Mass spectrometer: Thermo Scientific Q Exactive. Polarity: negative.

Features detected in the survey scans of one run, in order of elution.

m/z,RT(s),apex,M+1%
144.020,441,2.0e4,-
133.997,441,1.6e4,-
201.020,442,7.5e4,-
361.259,442,1.6e4,-
247.068,443,2.2e4,-
313.930,443,5.7e4,-
157.005,443,4.0e4,-
154.941,443,2.7e4,-
178.962,443,2.4e4,-
320.047,444,5.8e4,-
419.328,444,1.7e4,-
135.042,444,6.9e4,-
156.998,444,9.8e4,-
279.997,444,1.8e4,-
200.986,444,1.7e4,-
164.071,444,1.6e4,-
147.022,445,4.0e4,-
355.977,445,2.1e4,-
369.096,445,1.8e4,-
112.004,445,1.6e4,-
165.022,445,1.5e4,-
302.054,447,1.8e4,-
129.005,447,2.5e4,-
74.024,448,2.6e4,-
114.936,448,1.9e4,-
254.015,449,1.8e4,-
174.026,449,1.6e4,-
111.031,449,8.2e4,-
140.964,450,8.5e4,-
146.910,450,3.6e4,-
118.976,450,3.1e4,-
157.023,450,1.8e4,-
269.212,450,1.8e4,-
95.010,450,3.5e4,-
223.002,450,2.4e4,-
313.046,450,2.3e4,-
141.071,452,8.6e4,-
183.012,452,4.1e4,-
147.022,452,4.2e4,-
331.875,452,1.6e4,-
124.004,455,1.6e4,-
135.045,455,7.9e4,-
74.024,455,2.6e4,-
141.069,457,8.7e4,-
151.040,457,5.7e4,-
94.004,458,1.6e4,-
154.940,458,3.3e4,-
418.325,459,1.0e5,-
140.963,460,8.9e4,-
119.058,462,3.1e4,-
74.024,462,2.8e4,-
151.040,463,5.4e4,-
272.034,464,3.1e4,-
237.950,464,2.2e4,-
141.069,464,9.0e4,-
96.969,464,6.2e4,-
155.062,464,3.0e4,-
121.071,464,2.4e4,-
151.040,465,5.8e4,-
225.911,465,4.0e4,-
247.990,465,2.9e4,-
208.181,465,1.7e4,-
286.890,465,1.6e4,-
241.125,466,8.9e4,-
265.903,466,2.8e4,-
240.129,466,2.1e4,-
140.963,466,9.2e4,-
198.046,466,1.7e4,-
141.072,467,6.7e4,-
147.024,467,3.4e4,-
119.059,467,2.2e4,-
95.011,467,2.2e4,-
155.065,467,2.5e4,-
204.924,467,2.1e4,-
167.038,468,1.6e4,-
186.113,468,2.7e4,-
141.069,469,7.7e4,-
140.963,471,9.8e4,-
146.909,471,5.1e4,-
133.997,471,1.7e4,-
222.936,472,2.9e4,-
169.123,472,1.9e4,-
274.050,472,1.6e4,-
141.070,473,9.4e4,-
146.910,473,3.2e4,-
155.063,473,3.0e4,-
119.058,473,2.9e4,-
121.072,473,2.6e4,-
154.941,473,2.0e4,-
134.096,473,1.7e4,-
246.898,473,2.8e4,-
95.010,473,2.6e4,-
273.066,474,5.9e4,-
305.056,474,5.6e4,-
336.061,474,1.9e4,-
151.040,475,5.6e4,-
262.929,475,1.9e4,-
141.071,475,6.9e4,-
225.051,476,2.3e4,-
151.040,477,5.4e4,-
310.888,477,1.9e4,-
183.139,477,1.6e4,-
140.962,477,9.4e4,-
211.108,478,1.9e4,-
115.003,478,7.9e4,-
141.070,479,9.5e4,-
107.036,482,2.0e4,-
155.064,482,2.7e4,-
119.059,482,2.3e4,-
121.073,482,2.2e4,-
95.011,482,2.0e4,-
147.024,483,3.6e4,-
178.962,483,1.8e4,-
136.016,483,1.7e4,-
140.964,483,9.6e4,-
146.908,483,4.9e4,-
154.941,485,2.3e4,-
118.976,485,2.2e4,-
120.988,485,2.1e4,-
94.952,485,1.8e4,-
213.051,485,5.7e4,-
140.986,486,1.7e4,-
209.949,487,5.4e4,-
144.030,487,1.7e4,-
141.070,489,9.9e4,-
135.045,489,6.9e4,-
74.024,489,2.9e4,-
232.974,490,1.5e4,-
154.940,490,2.8e4,-
178.962,490,1.7e4,-
366.239,491,3.0e4,-
177.092,491,2.3e4,-
172.098,491,1.9e4,-
74.024,493,2.7e4,-
316.921,493,2.1e4,-
140.963,493,1.0e5,-
120.987,493,2.4e4,-
94.951,493,2.1e4,-
73.009,493,1.6e4,-
135.045,494,6.9e4,-
147.024,494,3.9e4,-
155.065,494,2.0e4,-
119.059,494,1.8e4,-
121.073,494,1.8e4,-
90.027,495,3.7e4,-
145.051,497,2.5e4,-
136.016,497,1.8e4,-
140.964,497,1.1e5,-
146.908,497,5.3e4,-
118.975,497,2.6e4,-
74.024,498,2.8e4,-
141.071,498,9.7e4,-
146.910,498,4.3e4,-
118.976,498,2.4e4,-
120.988,498,2.2e4,-
296.150,498,2.1e4,-
145.050,498,2.0e4,-
94.951,498,1.9e4,-
124.004,499,1.6e4,-
136.016,499,1.7e4,-
135.045,500,7.6e4,-
74.024,500,2.6e4,-
147.022,500,5.2e4,-
136.016,501,1.7e4,-
140.962,502,1.1e5,-
231.943,502,5.2e4,-
419.328,502,1.6e4,-
313.909,503,3.0e4,-
247.937,503,2.8e4,-
91.030,504,1.6e4,-
141.071,504,9.8e4,-
74.024,504,2.7e4,-
130.060,504,1.7e4,-
140.963,505,1.1e5,-
135.045,505,7.4e4,-
292.923,505,4.2e4,-
185.963,505,1.9e4,-
154.941,506,2.4e4,-
334.933,506,2.3e4,-
358.894,507,2.4e4,-
276.065,507,2.0e4,-
265.929,507,1.9e4,-
318.145,507,1.8e4,-
74.024,508,3.0e4,-
141.070,509,1.2e5,-
136.016,511,1.6e4,-
337.907,513,2.4e4,-
74.024,514,2.8e4,-
74.024,516,3.3e4,-
228.204,516,1.6e4,-
135.045,517,7.1e4,-
294.903,517,2.8e4,-
308.896,517,1.8e4,-
305.922,518,1.7e4,-
136.016,518,1.6e4,-
252.930,519,6.2e4,-
155.064,521,2.3e4,-
121.073,521,2.2e4,-
119.059,521,2.2e4,-
157.023,521,1.6e4,-
74.024,522,3.0e4,-
154.941,522,2.0e4,-
141.071,524,1.0e5,-
147.024,524,4.6e4,-
95.976,524,4.1e4,-
310.877,524,1.6e4,-
141.069,526,1.2e5,-
140.964,527,1.2e5,-
146.910,527,4.5e4,-
120.987,527,2.1e4,-
118.975,527,2.1e4,-
136.016,527,1.8e4,-
133.050,529,2.0e4,-
124.003,529,1.7e4,-
141.071,529,1.2e5,-
74.024,530,3.5e4,-
154.941,530,1.9e4,-
268.904,531,2.3e4,-
273.917,532,3.9e4,-
124.004,532,1.7e4,-
308.056,533,2.7e4,-
355.920,533,2.0e4,-
91.030,533,1.8e4,-
189.900,533,1.7e4,-
154.939,533,2.4e4,-
204.099,534,2.4e4,-
136.016,534,1.9e4,-
74.024,534,3.7e4,-
201.124,535,1.3e5,-
332.011,535,3.6e4,-
118.976,536,1.9e4,-
161.913,536,1.9e4,-
121.073,537,2.1e4,-
119.059,537,1.8e4,-
141.071,542,1.1e5,-
147.024,542,3.9e4,-
121.073,542,1.8e4,-
140.963,543,1.3e5,-
146.909,543,4.7e4,-
120.986,543,2.4e4,-
74.024,543,3.1e4,-
200.934,544,1.8e4,-
124.003,546,1.6e4,-
242.151,547,9.2e4,-
141.071,548,1.2e5,-
308.121,548,1.7e4,-
74.024,548,3.1e4,-
112.015,549,7.6e4,-
175.010,549,6.0e4,-
200.935,550,2.5e4,-
254.961,551,5.0e4,-
164.071,551,2.8e4,-
258.986,551,2.1e4,-
74.024,551,3.4e4,-
147.023,552,4.6e4,-
141.069,553,1.3e5,-
119.059,553,1.9e4,-
155.064,553,1.8e4,-
118.976,554,1.9e4,-
313.930,555,4.7e4,-
88.040,555,2.0e4,-
74.024,555,3.4e4,-
120.988,556,2.2e4,-
227.067,556,5.2e4,-
154.941,556,1.9e4,-
124.004,556,1.9e4,-
146.910,557,4.2e4,-
276.942,557,2.0e4,-
224.023,558,1.7e4,-
136.016,558,1.6e4,-
93.046,559,8.5e4,-
213.015,559,4.3e4,-
131.090,559,3.1e4,-
74.024,560,3.5e4,-
136.016,561,1.6e4,-
232.924,561,3.3e4,-
368.976,561,1.7e4,-
320.047,562,8.5e4,-
98.949,563,1.6e4,-
279.997,563,1.8e4,-
250.981,563,1.7e4,-
197.043,564,6.4e4,-
263.045,564,3.2e4,-
146.910,564,4.4e4,-
74.024,564,3.8e4,-
136.016,565,1.6e4,-
120.988,566,2.3e4,-
119.059,566,2.5e4,-
121.072,566,2.4e4,-
224.078,566,1.9e4,-
175.061,566,1.8e4,-
253.217,567,1.6e4,-
178.962,567,1.6e4,-
305.023,567,3.9e4,-
304.085,567,3.7e4,-
260.052,568,1.7e4,-
236.971,568,1.6e4,-
302.054,568,1.7e4,-
155.947,569,3.3e4,-
200.936,569,2.8e4,-
118.969,569,2.6e4,-
84.009,569,3.7e4,-
140.986,569,2.2e4,-
136.016,569,1.7e4,-
198.991,570,2.8e4,-
263.012,570,4.1e4,-
119.058,570,3.0e4,-
118.976,570,2.6e4,-
126.950,570,2.1e4,-
127.015,570,2.0e4,-
147.023,571,4.8e4,-
286.003,571,4.0e4,-
201.117,571,3.2e4,-
299.006,571,2.2e4,-
77.015,571,2.1e4,-
410.987,571,1.7e4,-
405.023,571,1.7e4,-
200.999,571,1.5e4,-
165.022,571,9.0e4,13
167.071,571,3.7e4,-
173.004,571,3.0e4,-
197.056,571,3.7e4,-
345.015,571,2.5e4,-
261.028,571,2.4e4,-
336.964,571,2.0e4,-
365.031,572,5.2e4,-
102.019,572,5.0e4,-
254.015,572,1.6e4,-
204.000,572,6.9e4,-
203.029,572,6.3e4,-
318.995,572,3.8e4,-
157.035,572,2.5e4,-
368.006,572,2.2e4,-
447.034,572,2.1e4,-
135.045,572,8.1e4,-
200.050,572,6.6e4,-
201.114,572,3.1e4,-
189.900,572,2.3e4,-
197.994,573,3.0e4,-
117.001,573,2.9e4,-
85.004,573,1.8e4,-
145.025,573,1.1e5,-
267.090,573,8.3e4,-
185.056,573,5.1e4,-
234.975,573,4.0e4,-
234.149,573,3.7e4,-
289.061,573,3.6e4,-
257.015,573,3.5e4,-
118.975,573,3.3e4,-
156.944,573,2.8e4,-
227.059,573,2.6e4,-
268.049,573,2.4e4,-
238.989,573,2.3e4,-
138.987,573,2.2e4,-
355.978,573,2.1e4,-
355.187,573,2.1e4,-
369.097,573,2.0e4,-
387.026,573,1.9e4,-
98.949,573,1.6e4,-
173.957,574,6.0e4,-
146.908,574,5.5e4,-
178.983,574,3.3e4,-
237.992,574,2.5e4,-
124.004,574,2.5e4,-
123.020,574,2.3e4,-
137.986,574,2.0e4,-
112.004,574,1.9e4,-
256.995,574,1.9e4,-
192.041,574,1.7e4,-
159.056,574,1.7e4,-
215.014,574,1.1e5,-
183.037,574,1.1e5,-
187.009,574,3.5e4,-
122.976,574,3.0e4,-
191.989,574,2.9e4,-
120.986,574,2.7e4,-
119.976,574,2.1e4,-
302.947,574,1.7e4,-
270.065,574,1.5e4,-
196.025,574,1.2e5,-
232.979,574,9.8e4,-
174.954,574,3.9e4,-
170.007,574,3.2e4,-
285.026,574,3.1e4,-
127.996,574,2.9e4,-
150.015,574,2.6e4,-
223.134,574,2.1e4,-
257.239,574,1.6e4,-
74.024,575,3.9e4,-
284.030,575,2.9e4,-
400.998,575,2.7e4,-
121.073,575,2.4e4,-
212.067,575,2.0e4,-
198.954,575,1.9e4,-
116.972,575,7.6e4,-
208.934,575,3.2e4,-
217.989,575,2.5e4,-
149.035,575,1.9e4,-
225.045,575,1.7e4,-
306.989,575,1.6e4,-
